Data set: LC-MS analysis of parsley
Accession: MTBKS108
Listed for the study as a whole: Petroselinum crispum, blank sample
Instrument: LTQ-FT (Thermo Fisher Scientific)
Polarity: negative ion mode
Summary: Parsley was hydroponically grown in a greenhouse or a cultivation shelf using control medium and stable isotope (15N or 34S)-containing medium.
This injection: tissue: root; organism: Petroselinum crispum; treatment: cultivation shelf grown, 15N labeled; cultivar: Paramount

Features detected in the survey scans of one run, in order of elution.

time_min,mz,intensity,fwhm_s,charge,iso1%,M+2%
10.62,352.832,2.7e4,11,-,-,-
10.62,466.774,2.2e4,9,-,-,-
10.62,472.782,1.6e4,11,-,-,-
10.62,608.705,1.6e4,8,-,-,-
10.62,614.873,1.5e4,11,-,-,-
10.62,586.723,1.3e4,9,-,-,-
10.65,504.730,6.1e4,11,-,-,-
10.65,368.806,4.6e4,13,-,-,-
10.65,640.653,3.6e4,8,-,-,-
10.65,232.883,3.6e4,13,-,-,-
10.65,624.679,3.5e4,8,-,-,-
10.65,646.661,2.2e4,11,-,-,-
10.65,642.650,1.4e4,11,-,-,-
10.65,760.601,1.2e4,8,-,-,-
10.69,300.871,4.0e4,26,-,-,-
10.69,510.738,3.4e4,13,-,-,-
10.69,390.788,3.3e4,17,-,-,-
10.69,662.634,3.2e4,13,-,-,-
10.69,436.794,2.6e4,26,-,-,-
10.69,684.616,2.6e4,13,-,-,-
10.69,544.684,2.1e4,11,-,-,-
10.69,664.632,1.7e4,11,-,-,-
10.69,594.699,1.6e4,22,-,-,-
10.69,528.709,1.5e4,15,-,-,-
10.69,374.814,1.2e4,24,-,-,-
10.72,474.750,3.9e4,24,-,-,-
10.72,700.590,3.5e4,24,-,-,-
10.72,548.694,2.5e4,22,-,-,-
10.72,458.776,2.4e4,24,-,-,-
10.72,586.649,1.5e4,19,-,-,-
10.72,532.720,1.4e4,24,-,-,-
10.76,338.827,2.5e4,24,-,-,-
10.80,632.655,1.9e4,19,-,-,-
10.80,810.500,1.2e4,20,-,-,-
10.80,602.675,1.2e4,13,-,-,-
10.80,560.709,1.2e4,17,-,-,-
10.80,286.864,1.1e4,9,-,-,-
10.83,506.749,2.0e4,22,-,-,-
10.83,802.545,1.9e4,18,-,-,-
10.83,680.628,1.8e4,18,-,-,-
